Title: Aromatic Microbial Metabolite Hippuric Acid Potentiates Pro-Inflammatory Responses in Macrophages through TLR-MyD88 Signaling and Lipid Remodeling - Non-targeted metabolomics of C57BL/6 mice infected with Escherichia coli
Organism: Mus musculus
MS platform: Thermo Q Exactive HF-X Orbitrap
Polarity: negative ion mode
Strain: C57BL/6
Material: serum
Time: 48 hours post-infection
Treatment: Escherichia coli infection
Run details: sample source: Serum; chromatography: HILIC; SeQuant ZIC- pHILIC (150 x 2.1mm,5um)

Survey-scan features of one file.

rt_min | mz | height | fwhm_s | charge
16.49 | 78.959 | 9.1e5 | 10 | -
16.49 | 154.916 | 6.3e5 | 14 | -
16.49 | 358.800 | 4.0e5 | 11 | -
16.49 | 428.774 | 2.5e5 | 13 | -
16.49 | 336.818 | 1.8e5 | 9 | -
16.49 | 414.766 | 1.7e5 | 11 | -
16.51 | 250.869 | 5.1e5 | 15 | -
16.51 | 372.807 | 3.2e5 | 14 | -
16.51 | 312.869 | 2.8e5 | 15 | -
16.51 | 306.835 | 2.5e5 | 13 | -
16.51 | 350.825 | 1.7e5 | 14 | -
16.53 | 292.828 | 2.0e5 | 10 | -
16.55 | 169.098 | 1.9e5 | 23 | -
16.57 | 115.076 | 1.2e6 | 11 | -
16.59 | 87.045 | 7.1e5 | 9 | -
16.59 | 290.861 | 5.7e5 | 18 | -
16.59 | 486.771 | 2.9e5 | 14 | -
16.59 | 464.789 | 2.7e5 | 11 | -
16.59 | 508.753 | 1.7e5 | 16 | -
16.61 | 448.815 | 5.4e5 | 15 | -
16.61 | 426.833 | 3.6e5 | 14 | -
16.63 | 470.797 | 2.8e5 | 17 | -
16.67 | 388.877 | 4.0e5 | 21 | -
16.69 | 191.020 | 2.0e6 | 6 | -
16.69 | 78.959 | 9.6e5 | 9 | -
16.69 | 432.841 | 5.8e5 | 14 | -
16.70 | 410.859 | 6.6e5 | 18 | -
16.70 | 586.824 | 2.7e5 | 16 | -
16.70 | 454.823 | 1.7e5 | 14 | -
16.72 | 138.020 | 2.4e6 | 18 | -
16.72 | 101.061 | 9.7e5 | 5 | -
16.72 | 608.806 | 2.2e5 | 15 | -
16.74 | 236.931 | 2.9e5 | 46 | -
16.74 | 564.842 | 1.9e5 | 28 | -
16.78 | 191.020 | 2.6e6 | 6 | 1
16.78 | 174.952 | 5.3e5 | 15 | -
16.80 | 116.929 | 2.4e6 | 17 | -
16.80 | 101.061 | 1.0e6 | 8 | -
16.80 | 87.045 | 7.1e5 | 11 | -
16.80 | 218.921 | 5.3e5 | 43 | -
16.80 | 258.913 | 3.6e5 | 32 | -
16.82 | 84.009 | 3.5e6 | 14 | -
16.82 | 91.022 | 1.8e6 | 9 | -
16.82 | 394.885 | 1.1e6 | 51 | -
16.82 | 94.993 | 4.7e5 | 5 | -
16.82 | 174.953 | 4.7e5 | 11 | -
16.82 | 124.040 | 2.7e5 | 217 | -
16.82 | 236.919 | 1.9e5 | 100 | -
16.82 | 614.813 | 1.7e5 | 23 | -
16.84 | 194.906 | 2.7e6 | 19 | -
16.84 | 570.849 | 6.9e5 | 59 | -
16.84 | 416.867 | 5.5e5 | 33 | -
16.84 | 592.831 | 3.1e5 | 40 | -
16.86 | 234.924 | 2.1e6 | 23 | -
16.87 | 116.929 | 2.5e6 | 6 | -
16.87 | 91.022 | 1.7e6 | 3 | -
16.89 | 191.020 | 2.8e6 | 7 | -
16.91 | 121.029 | 1.3e6 | 20 | -
16.91 | 87.045 | 6.9e5 | 5 | -
16.93 | 86.975 | 1.8e6 | 6 | -
16.93 | 176.961 | 8.1e5 | 36 | -
16.93 | 74.994 | 3.4e5 | 161 | -
16.95 | 116.929 | 2.9e6 | 8 | -
16.95 | 91.022 | 1.7e6 | 8 | -
16.95 | 174.952 | 5.9e5 | 34 | -
16.95 | 403.832 | 2.9e5 | 6 | -
16.97 | 87.045 | 6.9e5 | 7 | -
16.99 | 256.918 | 1.7e5 | 146 | -
17.01 | 96.970 | 9.6e5 | 20 | -
17.03 | 138.020 | 2.4e6 | 24 | -
17.03 | 372.903 | 2.3e6 | 134 | 1
17.03 | 101.061 | 1.0e6 | 14 | -
17.05 | 214.937 | 1.4e6 | 54 | -
17.06 | 403.832 | 2.0e5 | 8 | -
17.08 | 157.123 | 1.7e6 | 11 | -
17.10 | 191.020 | 2.6e6 | 6 | -
17.10 | 91.022 | 1.8e6 | 14 | -
17.10 | 394.873 | 4.1e5 | 136 | -
17.12 | 548.867 | 1.2e6 | 132 | -
17.16 | 115.076 | 1.2e6 | 44 | -
17.20 | 93.035 | 3.4e6 | 57 | -
17.20 | 121.029 | 1.4e6 | 16 | -
17.20 | 87.045 | 7.8e5 | 16 | 1
17.20 | 724.834 | 2.0e5 | 73 | -
17.22 | 94.993 | 6.7e5 | 9 | -
17.23 | 234.924 | 2.0e6 | 40 | -
17.23 | 414.859 | 2.6e5 | 135 | -
17.25 | 174.962 | 4.0e5 | 8 | -
17.35 | 121.029 | 1.3e6 | 5 | -
17.35 | 166.054 | 8.5e5 | 15 | -
17.35 | 87.045 | 7.4e5 | 7 | -
17.35 | 89.024 | 5.9e5 | 31 | -
17.37 | 86.975 | 2.1e6 | 27 | -
17.37 | 101.061 | 1.0e6 | 13 | -
17.37 | 174.953 | 4.6e5 | 16 | -
17.39 | 219.176 | 3.3e6 | 7 | -
17.39 | 138.020 | 2.6e6 | 10 | -
17.41 | 115.076 | 1.1e6 | 6 | -
17.41 | 134.923 | 1.7e5 | 83 | -
17.46 | 87.045 | 7.8e5 | 10 | -
17.48 | 103.999 | 1.6e5 | 132 | -
17.52 | 219.176 | 3.2e6 | 8 | -
17.52 | 116.929 | 2.9e6 | 20 | -
17.52 | 194.906 | 2.6e6 | 51 | -
17.52 | 157.123 | 1.8e6 | 24 | -
17.52 | 196.895 | 3.6e5 | 130 | -
17.52 | 403.832 | 2.7e5 | 6 | -
17.54 | 191.020 | 2.6e6 | 16 | -
17.54 | 121.029 | 1.4e6 | 19 | -
17.54 | 275.882 | 1.1e6 | 130 | -
17.56 | 115.076 | 1.2e6 | 8 | -
17.56 | 94.993 | 7.8e5 | 24 | -
17.59 | 138.020 | 2.7e6 | 11 | -
17.61 | 214.937 | 1.4e6 | 36 | -
17.61 | 174.976 | 1.8e5 | 7 | -
17.63 | 86.975 | 2.0e6 | 17 | 1
17.63 | 78.959 | 1.2e6 | 58 | -
17.63 | 115.076 | 1.2e6 | 5 | -
17.65 | 234.936 | 1.2e6 | 69 | -
17.65 | 396.861 | 2.6e5 | 134 | -
17.67 | 94.993 | 8.2e5 | 11 | -
17.67 | 372.891 | 6.9e5 | 130 | -
17.69 | 276.880 | 2.5e5 | 128 | -
17.71 | 143.108 | 1.5e6 | 8 | -
17.71 | 121.029 | 1.3e6 | 10 | -
17.71 | 115.076 | 1.2e6 | 9 | -
17.75 | 86.975 | 1.9e6 | 6 | -
17.75 | 78.959 | 1.2e6 | 6 | -
17.75 | 174.953 | 4.7e5 | 8 | -
17.77 | 94.993 | 9.3e5 | 7 | -
17.77 | 351.924 | 3.2e5 | 122 | -
17.80 | 138.020 | 2.6e6 | 7 | -
17.80 | 234.924 | 1.9e6 | 13 | -
17.80 | 87.045 | 8.2e5 | 9 | -
17.80 | 171.139 | 7.7e5 | 92 | -
17.82 | 93.035 | 3.1e6 | 23 | -
17.82 | 219.176 | 3.1e6 | 39 | -
17.82 | 234.936 | 1.3e6 | 13 | -
17.82 | 78.959 | 1.3e6 | 43 | -
17.82 | 96.970 | 9.5e5 | 10 | -
17.84 | 86.975 | 2.0e6 | 10 | -
17.84 | 407.838 | 1.7e5 | 126 | -
17.86 | 94.990 | 6.4e5 | 10 | -
17.88 | 175.960 | 7.8e5 | 148 | -
17.90 | 115.076 | 1.2e6 | 13 | -
17.90 | 101.061 | 1.1e6 | 22 | -
17.92 | 87.045 | 8.2e5 | 5 | -
17.92 | 570.836 | 2.1e5 | 130 | 1
17.94 | 96.970 | 9.0e5 | 14 | -
17.94 | 174.938 | 1.8e5 | 51 | -
17.95 | 191.020 | 2.5e6 | 32 | -
17.95 | 116.929 | 2.4e6 | 8 | -
17.95 | 174.952 | 5.7e5 | 40 | -
17.95 | 89.024 | 5.7e5 | 30 | -
17.95 | 374.867 | 4.4e5 | 117 | -
17.99 | 234.936 | 1.4e6 | 14 | -
17.99 | 272.924 | 3.9e5 | 116 | -
17.99 | 174.960 | 3.9e5 | 24 | -
18.01 | 143.108 | 1.7e6 | 10 | -
18.03 | 94.993 | 9.3e5 | 14 | -
18.03 | 334.849 | 5.2e5 | 130 | -
18.03 | 272.888 | 4.8e5 | 130 | -
18.03 | 352.860 | 4.8e5 | 132 | 1
18.03 | 256.872 | 4.6e5 | 128 | -
18.03 | 403.833 | 3.1e5 | 8 | -
18.03 | 76.970 | 2.7e5 | 45 | -
18.05 | 84.009 | 3.3e6 | 8 | -
18.07 | 93.035 | 3.3e6 | 32 | -
18.07 | 138.020 | 2.8e6 | 22 | -
18.07 | 234.924 | 2.1e6 | 26 | -
18.07 | 392.877 | 1.6e6 | 121 | -
18.07 | 121.029 | 1.4e6 | 25 | -
18.07 | 87.045 | 9.1e5 | 24 | -
18.07 | 200.953 | 2.5e5 | 141 | -
18.07 | 572.813 | 2.4e5 | 111 | -
18.07 | 216.934 | 2.1e5 | 146 | -
18.09 | 214.937 | 1.4e6 | 33 | -
18.09 | 94.993 | 1.0e6 | 13 | -
18.11 | 94.990 | 5.0e5 | 18 | -
18.14 | 86.975 | 1.9e6 | 12 | -
18.14 | 101.061 | 1.2e6 | 17 | -
18.16 | 166.054 | 8.9e5 | 47 | -
18.18 | 234.936 | 1.5e6 | 6 | -
18.18 | 176.961 | 8.4e5 | 67 | -
18.18 | 174.938 | 1.7e5 | 7 | -
18.20 | 96.970 | 9.0e5 | 8 | -
18.20 | 230.914 | 1.7e5 | 91 | -
18.22 | 91.022 | 2.1e6 | 24 | -
18.22 | 143.108 | 1.6e6 | 17 | -
18.24 | 86.975 | 2.0e6 | 6 | 1
18.24 | 174.975 | 1.7e5 | 8 | -
18.26 | 157.123 | 1.5e6 | 9 | -
18.26 | 312.913 | 2.0e5 | 89 | -
18.31 | 84.009 | 3.3e6 | 28 | -
18.31 | 116.929 | 2.5e6 | 22 | -
18.31 | 91.022 | 2.2e6 | 13 | -
18.31 | 234.936 | 1.5e6 | 6 | -
18.31 | 115.076 | 1.2e6 | 8 | -
18.31 | 94.993 | 1.1e6 | 5 | -
18.31 | 572.825 | 2.4e5 | 119 | -
18.33 | 191.020 | 2.4e6 | 7 | -
18.33 | 96.960 | 2.2e5 | 129 | -
18.35 | 87.045 | 8.2e5 | 10 | -
18.37 | 115.076 | 1.3e6 | 10 | -
18.37 | 174.953 | 5.8e5 | 16 | -
18.39 | 174.952 | 5.4e5 | 41 | -
18.41 | 191.020 | 2.2e6 | 24 | -
18.43 | 94.993 | 1.1e6 | 8 | -
18.45 | 138.020 | 2.8e6 | 26 | -
18.45 | 234.936 | 1.6e6 | 11 | -
18.45 | 101.061 | 1.2e6 | 25 | -
18.45 | 94.990 | 5.7e5 | 16 | -
18.49 | 96.970 | 8.6e5 | 5 | -
18.50 | 91.022 | 2.0e6 | 9 | -
18.50 | 143.108 | 1.7e6 | 51 | -
18.50 | 94.993 | 1.2e6 | 3 | -
18.52 | 219.176 | 2.9e6 | 14 | -
18.52 | 87.045 | 8.7e5 | 11 | -
18.52 | 352.925 | 3.2e5 | 125 | -
18.56 | 214.937 | 1.4e6 | 7 | -
18.56 | 115.076 | 1.2e6 | 5 | -
18.56 | 94.993 | 1.1e6 | 10 | -
18.62 | 196.939 | 2.2e6 | 15 | -
18.62 | 115.076 | 1.3e6 | 10 | -
18.62 | 358.907 | 3.4e5 | 118 | -
18.64 | 234.936 | 1.6e6 | 11 | -
18.64 | 174.938 | 1.7e5 | 15 | -
18.66 | 214.937 | 1.4e6 | 11 | 1
18.67 | 93.035 | 3.2e6 | 31 | -
18.67 | 138.020 | 2.8e6 | 16 | -
18.67 | 86.975 | 2.2e6 | 25 | -
18.67 | 94.993 | 1.2e6 | 3 | -
18.67 | 73.029 | 5.8e5 | 45 | -
18.69 | 91.022 | 2.2e6 | 22 | -
18.69 | 121.029 | 1.3e6 | 8 | -
18.69 | 101.061 | 1.2e6 | 5 | -
18.71 | 176.961 | 8.0e5 | 23 | -
18.73 | 78.959 | 1.2e6 | 19 | -
18.73 | 174.975 | 1.8e5 | 14 | -
18.75 | 94.993 | 1.2e6 | 5 | -
18.75 | 174.952 | 5.1e5 | 17 | -
18.75 | 248.887 | 3.0e5 | 142 | -
18.79 | 86.975 | 2.1e6 | 3 | -
18.79 | 78.959 | 1.1e6 | 11 | -
18.81 | 234.936 | 1.6e6 | 8 | -
18.83 | 191.020 | 1.9e6 | 9 | -
18.83 | 526.885 | 1.5e6 | 113 | -
18.83 | 214.937 | 1.4e6 | 5 | -
18.83 | 101.061 | 1.2e6 | 9 | -
18.83 | 216.925 | 1.0e6 | 134 | -
18.85 | 115.076 | 1.2e6 | 7 | -
18.85 | 548.855 | 4.0e5 | 111 | -
18.85 | 406.841 | 2.9e5 | 122 | -
18.85 | 726.793 | 2.8e5 | 83 | -
18.85 | 249.885 | 2.7e5 | 143 | -
18.86 | 86.975 | 2.0e6 | 9 | -
18.86 | 374.879 | 1.5e6 | 94 | -
18.86 | 89.024 | 5.1e5 | 10 | -
18.86 | 550.831 | 2.9e5 | 106 | -
18.88 | 234.936 | 1.5e6 | 7 | -
18.88 | 214.937 | 1.3e6 | 8 | -
18.88 | 94.993 | 1.3e6 | 18 | -
18.88 | 550.843 | 4.0e5 | 85 | -
18.92 | 138.020 | 2.6e6 | 6 | -
18.92 | 234.924 | 1.9e6 | 35 | -
18.92 | 120.972 | 2.0e5 | 90 | -
18.94 | 191.020 | 1.6e6 | 8 | -
18.94 | 252.934 | 8.5e5 | 140 | -
18.94 | 94.990 | 3.9e5 | 6 | -
18.94 | 330.912 | 2.9e5 | 16 | -
18.94 | 312.901 | 2.1e5 | 138 | -
18.96 | 116.929 | 3.4e6 | 9 | -
18.98 | 134.923 | 2.0e5 | 92 | -
19.00 | 84.009 | 2.7e6 | 9 | -
19.00 | 117.929 | 5.2e5 | 8 | 1
19.00 | 90.934 | 3.1e5 | 159 | -
19.02 | 194.906 | 3.1e6 | 80 | -
19.02 | 89.024 | 4.7e5 | 6 | -
19.02 | 195.906 | 4.7e5 | 15 | 1
19.02 | 90.971 | 3.0e5 | 156 | -
19.02 | 76.970 | 2.6e5 | 18 | -
19.02 | 250.948 | 1.7e5 | 38 | -
19.04 | 93.035 | 2.7e6 | 7 | -
19.06 | 117.929 | 5.9e5 | 10 | 1
19.06 | 172.970 | 2.0e5 | 32 | -
19.07 | 94.993 | 8.5e5 | 14 | -
19.07 | 265.148 | 3.8e5 | 18 | 1
19.09 | 73.029 | 5.2e5 | 6 | -
19.11 | 84.009 | 2.6e6 | 50 | -
19.11 | 163.113 | 4.5e5 | 6 | -
19.13 | 89.024 | 4.7e5 | 14 | -
19.17 | 78.959 | 2.8e5 | 6 | -
19.19 | 157.123 | 1.5e6 | 29 | -
19.19 | 76.970 | 3.4e5 | 10 | -
19.21 | 156.946 | 3.0e6 | 5 | -
19.21 | 91.022 | 2.1e6 | 10 | -
19.21 | 73.029 | 6.0e5 | 8 | -
19.21 | 258.913 | 1.8e5 | 24 | -
19.23 | 218.921 | 2.4e5 | 26 | -
19.23 | 390.891 | 1.7e5 | 26 | -
19.27 | 115.076 | 1.2e6 | 25 | -
19.27 | 208.098 | 2.4e5 | 16 | 1
19.27 | 256.906 | 1.7e5 | 29 | -
19.29 | 96.970 | 7.8e5 | 16 | -
19.29 | 235.121 | 2.3e5 | 18 | 1
19.32 | 121.029 | 1.4e6 | 16 | -
19.32 | 166.994 | 5.3e5 | 175 | -
19.32 | 328.925 | 1.8e5 | 46 | -
19.34 | 91.022 | 2.4e6 | 13 | -
19.34 | 143.108 | 1.8e6 | 13 | -
19.34 | 157.123 | 1.6e6 | 8 | -
19.34 | 115.076 | 1.4e6 | 6 | -
19.34 | 172.958 | 1.4e6 | 9 | -
19.34 | 73.029 | 6.1e5 | 7 | -
19.34 | 205.160 | 3.5e5 | 20 | 1
19.34 | 122.968 | 2.2e5 | 127 | -
19.36 | 233.191 | 3.3e5 | 12 | 1
19.36 | 248.973 | 2.0e5 | 17 | -
19.42 | 96.970 | 8.3e5 | 8 | -
19.42 | 188.939 | 2.0e5 | 91 | -
19.44 | 172.958 | 1.7e6 | 23 | -
19.44 | 73.029 | 5.9e5 | 5 | 1
19.44 | 86.000 | 2.9e5 | 25 | -
19.44 | 154.947 | 2.6e5 | 62 | -
19.44 | 173.957 | 1.7e5 | 65 | -
19.46 | 232.925 | 2.4e5 | 66 | -
19.50 | 143.108 | 1.9e6 | 10 | -
19.50 | 157.123 | 1.7e6 | 10 | -
19.53 | 166.054 | 2.0e6 | 37 | -
19.53 | 121.029 | 1.4e6 | 5 | -
19.53 | 87.045 | 1.1e6 | 43 | -
19.53 | 96.970 | 8.7e5 | 9 | -
19.55 | 138.020 | 3.1e6 | 46 | -
19.55 | 91.022 | 2.4e6 | 12 | -
19.55 | 89.024 | 5.1e5 | 17 | -
19.55 | 141.011 | 3.4e5 | 15 | -
19.57 | 73.029 | 6.4e5 | 7 | -
19.57 | 95.980 | 4.0e5 | 41 | -
19.59 | 76.970 | 5.3e5 | 24 | -
19.61 | 195.906 | 6.9e5 | 13 | 1
19.63 | 89.024 | 5.8e5 | 5 | -
19.63 | 117.929 | 5.5e5 | 18 | -
19.67 | 121.029 | 1.5e6 | 8 | -
19.67 | 96.970 | 9.3e5 | 20 | -
19.67 | 351.311 | 2.9e5 | 46 | -
19.69 | 96.977 | 3.2e5 | 80 | -
19.71 | 272.883 | 1.2e6 | 37 | -
19.71 | 195.906 | 8.0e5 | 29 | -
19.71 | 114.934 | 2.2e5 | 72 | -
19.73 | 171.139 | 8.8e5 | 39 | -
19.75 | 163.113 | 1.3e6 | 5 | -
19.75 | 156.946 | 3.7e5 | 8 | -
19.75 | 78.959 | 1.8e5 | 37 | -
19.77 | 166.054 | 2.5e6 | 34 | -
19.77 | 87.045 | 1.1e6 | 16 | -
19.77 | 76.970 | 5.6e5 | 14 | -
19.77 | 152.035 | 3.7e5 | 233 | -
19.77 | 192.911 | 2.6e5 | 43 | -
19.77 | 350.861 | 1.9e5 | 36 | 1
19.79 | 219.176 | 3.2e6 | 59 | -
19.79 | 143.108 | 2.2e6 | 20 | -
19.79 | 157.123 | 1.8e6 | 20 | -
19.79 | 115.076 | 1.7e6 | 30 | -
19.79 | 172.958 | 1.4e6 | 6 | -
19.79 | 240.871 | 2.1e5 | 104 | -
19.79 | 137.940 | 1.9e5 | 146 | -
19.80 | 273.883 | 2.2e5 | 38 | -
19.82 | 95.980 | 4.8e5 | 15 | -
19.84 | 143.916 | 6.7e5 | 29 | -
19.86 | 112.986 | 9.5e5 | 27 | -
19.88 | 91.022 | 2.6e6 | 17 | -
19.88 | 105.936 | 2.7e5 | 199 | -
19.90 | 121.029 | 1.5e6 | 14 | -
19.90 | 89.024 | 6.5e5 | 16 | -
19.92 | 112.986 | 1.1e6 | 5 | -
19.94 | 75.009 | 8.4e5 | 17 | -
19.94 | 73.029 | 7.2e5 | 33 | -
20.02 | 84.009 | 1.7e6 | 65 | -
20.02 | 96.970 | 8.6e5 | 9 | -
20.02 | 89.024 | 6.7e5 | 32 | -
20.05 | 157.123 | 1.9e6 | 9 | -
20.05 | 172.958 | 1.3e6 | 29 | -
20.05 | 171.139 | 1.0e6 | 20 | -
20.07 | 121.029 | 1.6e6 | 12 | -
20.07 | 96.970 | 8.9e5 | 17 | -
20.09 | 115.076 | 1.7e6 | 13 | -
20.09 | 112.986 | 1.2e6 | 5 | -
20.09 | 75.009 | 1.1e6 | 9 | -
20.11 | 129.092 | 8.1e5 | 20 | -
20.17 | 73.029 | 7.4e5 | 20 | -
20.19 | 219.175 | 3.3e6 | 32 | -
20.19 | 138.020 | 3.3e6 | 19 | -
20.19 | 91.022 | 2.6e6 | 24 | -
20.19 | 157.123 | 1.9e6 | 7 | -
20.19 | 121.029 | 1.6e6 | 9 | -
20.25 | 112.986 | 1.4e6 | 9 | -
20.27 | 194.906 | 2.5e6 | 31 | -
20.27 | 128.035 | 4.6e5 | 54 | -
20.29 | 91.022 | 2.6e6 | 7 | -
20.33 | 143.108 | 2.3e6 | 10 | -
